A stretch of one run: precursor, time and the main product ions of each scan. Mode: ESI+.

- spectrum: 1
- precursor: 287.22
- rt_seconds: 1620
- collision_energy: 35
M/Z | abundance
186.974 | 156
205.135 | 578
228.986 | 911
235.201 | 999
246.124 | 102
251.128 | 183
259.272 | 103
269.007 | 379
//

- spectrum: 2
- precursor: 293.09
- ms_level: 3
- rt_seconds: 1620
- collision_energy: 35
M/Z | abundance
166.688 | 84
275.117 | 999
//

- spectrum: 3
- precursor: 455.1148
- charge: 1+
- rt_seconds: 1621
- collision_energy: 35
M/Z | abundance
275.055 | 69
293.081 | 999
294.179 | 49
329.105 | 138
436.257 | 59
436.885 | 55
437.668 | 69
//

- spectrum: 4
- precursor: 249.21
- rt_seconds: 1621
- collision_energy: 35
M/Z | abundance
114.859 | 183
116.877 | 102
149.141 | 33
172.957 | 999
175.103 | 55
231.001 | 195
//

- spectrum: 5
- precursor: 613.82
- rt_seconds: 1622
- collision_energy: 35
M/Z | abundance
355.256 | 151
356.266 | 208
434.199 | 160
466.718 | 201
516.055 | 151
554.222 | 666
595.072 | 610
596.257 | 999
599.731 | 637
601.262 | 479
//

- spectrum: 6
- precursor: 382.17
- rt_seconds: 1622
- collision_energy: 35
M/Z | abundance
220.146 | 999
364.251 | 203
365.712 | 84
375.656 | 49
//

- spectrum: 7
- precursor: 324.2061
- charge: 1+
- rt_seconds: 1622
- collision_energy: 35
M/Z | abundance
268.153 | 219
269.258 | 999
289.024 | 45
307.229 | 99
//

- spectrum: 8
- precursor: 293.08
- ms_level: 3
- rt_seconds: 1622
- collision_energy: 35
M/Z | abundance
275.103 | 999
//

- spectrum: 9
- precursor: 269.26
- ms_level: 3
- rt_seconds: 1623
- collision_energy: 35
M/Z | abundance
212.115 | 377
213.176 | 999
252.188 | 31
253.212 | 107
//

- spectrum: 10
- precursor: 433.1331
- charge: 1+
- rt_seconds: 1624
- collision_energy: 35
M/Z | abundance
126.965 | 185
252.753 | 89
271.064 | 999
391.134 | 104
397.060 | 162
403.331 | 92
415.147 | 250
422.452 | 237
423.711 | 147
424.769 | 93
//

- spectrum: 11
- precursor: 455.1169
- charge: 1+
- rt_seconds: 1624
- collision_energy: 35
M/Z | abundance
275.112 | 145
293.172 | 999
294.224 | 33
328.990 | 103
408.054 | 33
437.181 | 79
443.681 | 40
446.071 | 33
//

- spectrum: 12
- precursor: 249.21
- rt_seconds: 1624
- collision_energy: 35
M/Z | abundance
117.144 | 56
149.968 | 130
151.064 | 48
161.167 | 30
172.906 | 999
174.879 | 136
188.986 | 38
190.115 | 42
221.089 | 34
231.157 | 187
//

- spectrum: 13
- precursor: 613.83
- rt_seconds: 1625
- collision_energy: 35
M/Z | abundance
211.232 | 144
451.128 | 65
498.009 | 102
530.411 | 68
532.150 | 69
533.379 | 122
572.567 | 226
582.679 | 232
584.426 | 999
602.249 | 732
//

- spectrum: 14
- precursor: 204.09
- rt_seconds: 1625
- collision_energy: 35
M/Z | abundance
95.891 | 122
113.874 | 418
126.004 | 120
138.171 | 86
144.081 | 427
155.907 | 165
162.903 | 308
167.988 | 879
180.894 | 119
186.047 | 999
//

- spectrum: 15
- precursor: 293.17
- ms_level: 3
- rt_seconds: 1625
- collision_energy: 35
M/Z | abundance
166.997 | 63
275.146 | 999
//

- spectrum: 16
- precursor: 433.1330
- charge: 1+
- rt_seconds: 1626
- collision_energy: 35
M/Z | abundance
126.969 | 289
252.314 | 121
271.073 | 999
292.811 | 51
361.370 | 64
388.048 | 97
396.218 | 137
397.393 | 110
414.951 | 468
//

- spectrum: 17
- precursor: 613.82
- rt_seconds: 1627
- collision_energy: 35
M/Z | abundance
422.946 | 969
451.473 | 375
473.132 | 407
553.150 | 939
594.732 | 999
//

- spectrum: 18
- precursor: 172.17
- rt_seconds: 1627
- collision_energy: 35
M/Z | abundance
90.022 | 46
96.910 | 45
126.149 | 107
129.043 | 46
130.956 | 999
131.863 | 55
139.864 | 38
144.041 | 103
154.007 | 818
155.087 | 169
//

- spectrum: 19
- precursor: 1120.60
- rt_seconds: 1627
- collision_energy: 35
M/Z | abundance
570.049 | 999
627.337 | 432
677.694 | 336
734.569 | 585
933.402 | 451
1101.924 | 395
1103.690 | 308
//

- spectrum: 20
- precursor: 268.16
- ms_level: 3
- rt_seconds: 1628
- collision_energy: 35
M/Z | abundance
212.070 | 999
252.210 | 64
//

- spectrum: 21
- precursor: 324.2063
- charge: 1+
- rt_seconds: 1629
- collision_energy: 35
M/Z | abundance
268.161 | 999
//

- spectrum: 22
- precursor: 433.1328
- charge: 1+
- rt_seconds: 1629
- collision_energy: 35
M/Z | abundance
117.898 | 81
254.091 | 71
271.141 | 999
307.117 | 72
378.701 | 146
387.170 | 117
388.256 | 89
396.976 | 71
414.165 | 132
415.179 | 360
//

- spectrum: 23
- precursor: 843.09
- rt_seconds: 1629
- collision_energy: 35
M/Z | abundance
309.226 | 64
477.239 | 245
667.267 | 80
745.477 | 108
761.891 | 367
824.091 | 45
830.171 | 999
//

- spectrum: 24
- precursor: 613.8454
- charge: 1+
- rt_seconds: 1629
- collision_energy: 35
M/Z | abundance
384.449 | 468
467.226 | 277
487.507 | 270
529.261 | 241
578.079 | 262
594.944 | 400
595.554 | 999
596.296 | 284
602.579 | 633
605.470 | 495
//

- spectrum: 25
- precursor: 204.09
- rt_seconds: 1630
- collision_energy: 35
M/Z | abundance
95.893 | 172
113.989 | 730
125.988 | 454
138.002 | 302
143.943 | 500
144.998 | 121
155.991 | 235
162.965 | 544
167.980 | 999
186.029 | 746
//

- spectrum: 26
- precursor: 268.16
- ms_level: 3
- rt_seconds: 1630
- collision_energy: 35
M/Z | abundance
212.048 | 999
252.086 | 81
//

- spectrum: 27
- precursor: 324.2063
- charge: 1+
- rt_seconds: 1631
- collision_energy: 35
M/Z | abundance
268.131 | 999
//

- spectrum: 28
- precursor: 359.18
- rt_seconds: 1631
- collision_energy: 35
M/Z | abundance
275.193 | 73
305.040 | 33
323.306 | 213
341.233 | 999
348.754 | 33
350.425 | 58
//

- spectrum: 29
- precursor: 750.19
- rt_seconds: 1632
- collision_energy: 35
M/Z | abundance
481.425 | 222
588.579 | 600
730.741 | 675
732.169 | 999
735.871 | 360
//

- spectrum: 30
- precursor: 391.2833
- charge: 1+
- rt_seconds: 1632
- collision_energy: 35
M/Z | abundance
149.039 | 496
149.911 | 369
260.739 | 185
278.301 | 277
278.978 | 210
280.085 | 163
356.322 | 222
374.127 | 816
377.986 | 362
383.154 | 999
//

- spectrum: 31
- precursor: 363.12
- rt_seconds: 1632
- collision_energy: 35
M/Z | abundance
245.115 | 54
263.147 | 999
264.162 | 62
290.059 | 39
327.930 | 31
345.099 | 134
346.250 | 39
//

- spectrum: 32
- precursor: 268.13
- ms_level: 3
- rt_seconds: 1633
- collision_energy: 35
M/Z | abundance
212.154 | 999
252.194 | 63
//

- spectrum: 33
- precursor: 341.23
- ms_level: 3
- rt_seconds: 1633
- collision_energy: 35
M/Z | abundance
178.964 | 37
197.301 | 30
257.135 | 31
275.147 | 399
305.126 | 157
323.199 | 999
//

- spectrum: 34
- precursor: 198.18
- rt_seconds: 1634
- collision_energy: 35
M/Z | abundance
68.988 | 193
82.950 | 457
92.913 | 193
95.096 | 192
96.959 | 420
107.013 | 185
110.910 | 229
120.997 | 461
180.064 | 999
181.076 | 372
//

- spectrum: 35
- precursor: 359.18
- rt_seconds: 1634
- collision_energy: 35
M/Z | abundance
275.052 | 77
323.214 | 228
341.245 | 999
//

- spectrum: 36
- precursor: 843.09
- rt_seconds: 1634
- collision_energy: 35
M/Z | abundance
750.954 | 702
797.286 | 999
//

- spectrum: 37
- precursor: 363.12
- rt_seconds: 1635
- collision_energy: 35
M/Z | abundance
263.171 | 999
263.979 | 172
271.026 | 39
335.202 | 48
345.122 | 144
346.216 | 40
349.322 | 34
353.015 | 36
//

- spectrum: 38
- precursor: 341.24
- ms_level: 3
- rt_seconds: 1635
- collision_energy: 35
M/Z | abundance
257.323 | 37
275.225 | 950
287.152 | 53
305.243 | 472
323.218 | 999
//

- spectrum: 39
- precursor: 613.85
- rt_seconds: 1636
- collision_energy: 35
M/Z | abundance
451.152 | 236
469.446 | 169
498.003 | 423
499.082 | 177
568.071 | 236
573.975 | 699
577.381 | 430
581.814 | 570
595.881 | 999
605.770 | 574
//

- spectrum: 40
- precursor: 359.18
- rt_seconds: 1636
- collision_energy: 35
M/Z | abundance
275.160 | 60
323.182 | 171
341.288 | 999
351.301 | 34
//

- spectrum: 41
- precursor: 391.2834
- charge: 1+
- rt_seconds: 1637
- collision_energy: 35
M/Z | abundance
148.923 | 749
149.974 | 290
166.944 | 599
168.025 | 269
278.960 | 352
279.856 | 629
362.658 | 209
374.006 | 999
374.848 | 240
383.058 | 562
//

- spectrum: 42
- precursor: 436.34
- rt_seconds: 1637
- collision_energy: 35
M/Z | abundance
260.751 | 69
271.893 | 58
289.216 | 102
363.718 | 123
390.995 | 999
414.460 | 79
418.421 | 89
419.130 | 82
427.207 | 160
428.446 | 108
//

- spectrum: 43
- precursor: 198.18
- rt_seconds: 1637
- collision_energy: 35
M/Z | abundance
82.960 | 220
86.090 | 150
92.921 | 161
96.943 | 393
113.949 | 139
135.025 | 191
156.896 | 173
162.980 | 161
180.071 | 999
180.948 | 167
//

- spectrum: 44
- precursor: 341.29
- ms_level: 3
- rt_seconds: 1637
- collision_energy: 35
M/Z | abundance
162.201 | 33
179.145 | 36
197.069 | 31
257.117 | 58
275.179 | 459
287.191 | 75
305.242 | 214
323.206 | 999
//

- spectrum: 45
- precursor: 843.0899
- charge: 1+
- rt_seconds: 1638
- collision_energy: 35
M/Z | abundance
418.330 | 101
427.150 | 999
//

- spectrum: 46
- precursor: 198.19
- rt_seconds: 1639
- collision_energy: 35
M/Z | abundance
92.980 | 222
96.898 | 386
107.008 | 159
111.013 | 257
120.930 | 152
125.079 | 138
135.132 | 131
156.932 | 206
163.089 | 214
180.000 | 999
//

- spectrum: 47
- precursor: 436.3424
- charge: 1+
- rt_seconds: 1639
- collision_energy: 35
M/Z | abundance
289.121 | 119
337.381 | 54
339.850 | 67
363.320 | 71
391.018 | 999
407.159 | 58
414.731 | 62
418.147 | 135
419.327 | 121
427.322 | 100
//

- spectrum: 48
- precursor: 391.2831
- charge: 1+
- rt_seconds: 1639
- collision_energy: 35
M/Z | abundance
149.028 | 964
150.068 | 588
226.115 | 436
328.715 | 284
367.150 | 373
369.103 | 526
370.296 | 717
377.685 | 350
379.792 | 396
385.872 | 999
//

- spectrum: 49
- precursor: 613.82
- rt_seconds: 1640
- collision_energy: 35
M/Z | abundance
297.045 | 185
483.029 | 340
505.424 | 217
533.825 | 571
549.166 | 519
559.707 | 725
580.947 | 925
595.878 | 598
598.161 | 999
599.347 | 553
//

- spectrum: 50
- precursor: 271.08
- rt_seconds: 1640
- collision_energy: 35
M/Z | abundance
126.976 | 410
224.920 | 47
241.075 | 257
243.208 | 125
253.030 | 999
//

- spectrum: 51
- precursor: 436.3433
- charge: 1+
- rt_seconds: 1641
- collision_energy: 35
M/Z | abundance
337.400 | 102
339.782 | 37
348.720 | 73
363.386 | 98
390.961 | 999
395.760 | 59
404.046 | 35
418.052 | 115
424.195 | 130
426.816 | 66
//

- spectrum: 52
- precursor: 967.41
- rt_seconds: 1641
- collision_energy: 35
M/Z | abundance
771.298 | 999
914.102 | 251
931.374 | 472
//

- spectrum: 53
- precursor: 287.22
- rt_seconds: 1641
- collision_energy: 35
M/Z | abundance
174.970 | 128
198.934 | 106
224.882 | 206
228.763 | 531
244.110 | 119
245.913 | 239
251.736 | 118
256.998 | 176
268.937 | 999
270.057 | 248
//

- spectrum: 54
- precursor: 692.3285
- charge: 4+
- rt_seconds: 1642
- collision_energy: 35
M/Z | abundance
789.453 | 136
851.868 | 999
852.665 | 178
1897.685 | 125
1938.167 | 127
1954.690 | 213
1966.413 | 171
1968.683 | 161
1976.338 | 313
1985.099 | 175
//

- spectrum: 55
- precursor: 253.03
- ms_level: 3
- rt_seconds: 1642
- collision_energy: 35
M/Z | abundance
123.071 | 178
126.668 | 68
137.282 | 106
164.900 | 60
183.473 | 96
188.692 | 202
205.188 | 87
209.365 | 250
225.251 | 161
235.332 | 999
//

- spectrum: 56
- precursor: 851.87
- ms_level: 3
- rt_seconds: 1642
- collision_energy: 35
M/Z | abundance
706.554 | 486
712.722 | 347
788.904 | 618
794.626 | 573
803.619 | 421
805.824 | 999
806.496 | 412
816.534 | 618
836.636 | 378
840.052 | 339
//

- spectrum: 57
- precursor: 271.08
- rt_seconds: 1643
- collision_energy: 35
M/Z | abundance
126.985 | 266
211.210 | 35
235.017 | 126
241.099 | 371
243.156 | 40
253.040 | 999
253.957 | 41
//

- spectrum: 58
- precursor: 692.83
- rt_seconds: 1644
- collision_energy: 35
M/Z | abundance
401.048 | 288
530.461 | 154
607.223 | 374
651.906 | 500
665.132 | 288
666.294 | 282
672.768 | 195
674.893 | 160
677.528 | 731
680.946 | 999
//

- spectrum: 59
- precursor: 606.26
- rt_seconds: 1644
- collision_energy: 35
M/Z | abundance
356.909 | 68
360.991 | 78
374.147 | 453
452.373 | 65
473.269 | 999
492.006 | 83
537.560 | 129
547.120 | 161
588.634 | 169
596.766 | 76
//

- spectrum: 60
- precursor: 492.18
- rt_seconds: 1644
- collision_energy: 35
M/Z | abundance
260.256 | 104
389.311 | 177
407.098 | 999
438.895 | 58
448.234 | 60
461.804 | 44
481.655 | 60
483.013 | 70
//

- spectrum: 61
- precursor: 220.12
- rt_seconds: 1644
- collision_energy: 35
M/Z | abundance
89.989 | 143
115.955 | 58
173.123 | 52
174.017 | 100
175.973 | 33
184.168 | 210
202.069 | 999
//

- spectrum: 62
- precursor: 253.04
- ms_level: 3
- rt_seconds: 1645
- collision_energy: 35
M/Z | abundance
127.102 | 148
150.825 | 54
179.253 | 210
189.273 | 183
192.943 | 129
195.162 | 54
207.008 | 172
235.016 | 999
//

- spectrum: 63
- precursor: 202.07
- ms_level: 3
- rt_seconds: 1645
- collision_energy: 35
M/Z | abundance
115.590 | 125
123.999 | 65
141.820 | 81
166.222 | 46
172.921 | 40
174.120 | 104
184.078 | 999
//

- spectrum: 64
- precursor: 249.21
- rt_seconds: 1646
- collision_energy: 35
M/Z | abundance
158.872 | 36
172.950 | 999
174.218 | 30
174.919 | 135
193.224 | 62
231.072 | 364
232.206 | 60
//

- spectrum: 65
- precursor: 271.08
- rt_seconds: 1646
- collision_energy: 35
M/Z | abundance
126.993 | 429
164.963 | 43
211.065 | 62
225.138 | 68
235.083 | 209
241.008 | 381
242.791 | 63
252.999 | 999
//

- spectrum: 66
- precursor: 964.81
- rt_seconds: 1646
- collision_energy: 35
M/Z | abundance
409.311 | 999
684.563 | 477
872.648 | 473
920.076 | 727
948.155 | 276
//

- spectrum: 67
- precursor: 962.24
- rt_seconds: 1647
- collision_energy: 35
M/Z | abundance
593.515 | 999
//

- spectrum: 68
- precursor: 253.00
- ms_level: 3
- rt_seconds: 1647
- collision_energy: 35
M/Z | abundance
127.082 | 141
154.861 | 47
165.022 | 41
188.858 | 92
193.138 | 182
207.133 | 123
216.962 | 75
223.076 | 146
225.123 | 139
235.099 | 999
//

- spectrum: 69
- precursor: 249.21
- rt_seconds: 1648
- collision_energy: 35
M/Z | abundance
114.976 | 271
117.063 | 43
136.011 | 72
145.907 | 42
172.964 | 999
203.054 | 146
207.977 | 46
231.113 | 300
239.760 | 52
240.767 | 44
//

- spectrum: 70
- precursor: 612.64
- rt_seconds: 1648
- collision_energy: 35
M/Z | abundance
302.729 | 238
486.193 | 165
576.255 | 144
577.984 | 567
592.632 | 291
594.285 | 156
594.892 | 322
597.109 | 260
599.020 | 887
601.490 | 999
//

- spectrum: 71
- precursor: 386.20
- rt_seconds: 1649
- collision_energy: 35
M/Z | abundance
243.199 | 49
265.097 | 67
277.180 | 53
287.163 | 188
323.104 | 999
326.215 | 70
374.841 | 102
377.036 | 35
//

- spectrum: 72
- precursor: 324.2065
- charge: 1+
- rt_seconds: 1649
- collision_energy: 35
M/Z | abundance
213.117 | 47
268.193 | 191
269.178 | 999
307.206 | 74
//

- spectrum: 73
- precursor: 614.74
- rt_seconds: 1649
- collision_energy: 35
M/Z | abundance
323.695 | 267
516.798 | 404
537.379 | 263
554.046 | 285
557.923 | 326
582.129 | 714
590.311 | 258
600.569 | 772
604.117 | 999
607.061 | 712
//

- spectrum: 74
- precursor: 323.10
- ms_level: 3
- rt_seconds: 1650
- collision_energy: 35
M/Z | abundance
223.168 | 147
287.147 | 999
305.139 | 179
//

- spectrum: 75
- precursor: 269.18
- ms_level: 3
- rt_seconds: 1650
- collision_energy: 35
M/Z | abundance
208.121 | 57
212.032 | 341
213.127 | 999
252.248 | 40
253.202 | 54
//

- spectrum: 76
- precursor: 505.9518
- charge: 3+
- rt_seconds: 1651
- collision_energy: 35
M/Z | abundance
423.736 | 93
457.200 | 131
460.464 | 115
466.573 | 812
474.301 | 132
479.747 | 100
485.534 | 414
494.471 | 516
635.155 | 243
699.310 | 999
//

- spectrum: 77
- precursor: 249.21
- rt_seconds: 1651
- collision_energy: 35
M/Z | abundance
100.104 | 55
131.062 | 80
158.960 | 133
172.944 | 999
193.038 | 65
203.093 | 53
220.956 | 48
231.110 | 377
//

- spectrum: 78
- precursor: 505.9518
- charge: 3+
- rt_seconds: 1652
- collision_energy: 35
M/Z | abundance
460.356 | 261
466.852 | 694
480.178 | 251
485.536 | 706
494.201 | 233
494.815 | 175
578.872 | 141
635.050 | 195
699.173 | 999
700.087 | 271
//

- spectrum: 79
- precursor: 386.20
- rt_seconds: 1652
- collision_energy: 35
M/Z | abundance
265.261 | 36
287.152 | 114
304.989 | 31
323.155 | 999
341.171 | 41
367.833 | 46
376.803 | 48
379.735 | 33
//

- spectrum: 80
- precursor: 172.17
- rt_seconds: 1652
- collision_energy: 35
M/Z | abundance
88.974 | 123
99.896 | 159
112.891 | 243
115.975 | 81
125.992 | 311
131.998 | 125
139.880 | 80
144.055 | 292
154.086 | 999
155.083 | 158
//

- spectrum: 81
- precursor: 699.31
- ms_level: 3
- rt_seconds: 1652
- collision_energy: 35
M/Z | abundance
337.324 | 129
569.867 | 105
612.462 | 122
625.461 | 93
634.067 | 126
642.327 | 274
647.659 | 99
673.619 | 183
690.126 | 999
691.219 | 259
//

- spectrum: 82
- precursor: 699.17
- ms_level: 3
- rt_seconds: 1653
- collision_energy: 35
M/Z | abundance
568.696 | 330
578.383 | 259
617.919 | 188
626.765 | 286
673.379 | 349
677.653 | 308
681.948 | 999
682.654 | 209
690.228 | 546
691.105 | 630
//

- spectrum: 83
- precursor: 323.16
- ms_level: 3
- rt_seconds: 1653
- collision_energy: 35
M/Z | abundance
223.036 | 170
231.152 | 53
287.150 | 999
304.977 | 222
//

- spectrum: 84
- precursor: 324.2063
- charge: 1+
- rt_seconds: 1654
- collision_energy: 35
M/Z | abundance
212.184 | 35
268.167 | 999
//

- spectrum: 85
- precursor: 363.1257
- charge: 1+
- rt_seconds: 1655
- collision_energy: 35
M/Z | abundance
216.244 | 37
245.186 | 43
263.218 | 999
264.197 | 51
345.185 | 466
346.277 | 38
351.912 | 40
//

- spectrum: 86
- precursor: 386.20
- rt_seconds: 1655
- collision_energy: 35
M/Z | abundance
222.874 | 32
264.315 | 39
265.236 | 40
287.236 | 147
323.108 | 999
341.239 | 39
368.334 | 39
375.712 | 31
377.269 | 70
//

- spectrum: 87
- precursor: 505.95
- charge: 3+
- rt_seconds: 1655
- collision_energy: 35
M/Z | abundance
460.466 | 50
466.542 | 643
479.705 | 121
485.444 | 534
494.332 | 355
495.139 | 105
496.796 | 115
635.326 | 305
699.222 | 999
700.193 | 96
//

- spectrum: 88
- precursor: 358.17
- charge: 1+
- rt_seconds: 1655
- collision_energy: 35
M/Z | abundance
270.304 | 112
297.904 | 167
312.096 | 123
313.238 | 156
323.167 | 403
327.055 | 103
340.183 | 538
341.106 | 999
343.870 | 297
349.060 | 280
//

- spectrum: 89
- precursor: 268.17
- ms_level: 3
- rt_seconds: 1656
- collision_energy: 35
M/Z | abundance
212.117 | 999
252.232 | 60
//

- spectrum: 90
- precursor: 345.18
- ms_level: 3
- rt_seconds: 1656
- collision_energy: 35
M/Z | abundance
205.905 | 607
216.180 | 192
244.977 | 999
316.986 | 643
//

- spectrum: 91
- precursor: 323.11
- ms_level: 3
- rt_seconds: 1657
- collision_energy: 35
M/Z | abundance
135.666 | 72
223.043 | 122
287.177 | 999
305.257 | 115
//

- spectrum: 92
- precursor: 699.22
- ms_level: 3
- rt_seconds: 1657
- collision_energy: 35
M/Z | abundance
322.942 | 246
513.822 | 429
578.240 | 244
626.374 | 379
656.486 | 318
669.370 | 440
682.195 | 999
689.849 | 543
690.537 | 826
691.220 | 998
//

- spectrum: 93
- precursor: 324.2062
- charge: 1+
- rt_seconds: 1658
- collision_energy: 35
M/Z | abundance
212.052 | 37
268.116 | 999
//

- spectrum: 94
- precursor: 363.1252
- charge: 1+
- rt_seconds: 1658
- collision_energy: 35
M/Z | abundance
216.154 | 43
263.197 | 999
264.218 | 67
345.132 | 243
//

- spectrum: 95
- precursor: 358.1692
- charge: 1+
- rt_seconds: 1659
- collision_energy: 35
M/Z | abundance
305.175 | 77
323.167 | 244
341.222 | 999
//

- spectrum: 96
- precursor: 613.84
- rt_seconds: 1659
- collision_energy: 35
M/Z | abundance
552.987 | 307
554.201 | 334
586.742 | 318
595.473 | 999
596.412 | 568
597.787 | 247
599.591 | 294
601.414 | 250
602.199 | 499
603.418 | 372
//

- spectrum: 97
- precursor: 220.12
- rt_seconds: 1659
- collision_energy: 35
M/Z | abundance
89.921 | 149
115.922 | 39
173.995 | 45
183.976 | 231
202.041 | 999
//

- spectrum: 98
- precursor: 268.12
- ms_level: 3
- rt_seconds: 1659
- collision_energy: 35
M/Z | abundance
212.115 | 999
252.185 | 52
//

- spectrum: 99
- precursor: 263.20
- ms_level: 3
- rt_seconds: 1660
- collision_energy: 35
M/Z | abundance
76.665 | 999
157.135 | 481
251.355 | 625
//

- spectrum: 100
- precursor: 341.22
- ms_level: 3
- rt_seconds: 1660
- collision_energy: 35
M/Z | abundance
134.150 | 33
161.057 | 30
179.105 | 31
257.119 | 86
275.122 | 774
287.245 | 50
305.203 | 397
323.240 | 999
//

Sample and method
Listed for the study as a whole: food metagenome, blank sample
Mass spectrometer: LTQ-FT (Thermo Fisher Scientific)
Sample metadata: organism: food metagenome; food: Bread
Dataset: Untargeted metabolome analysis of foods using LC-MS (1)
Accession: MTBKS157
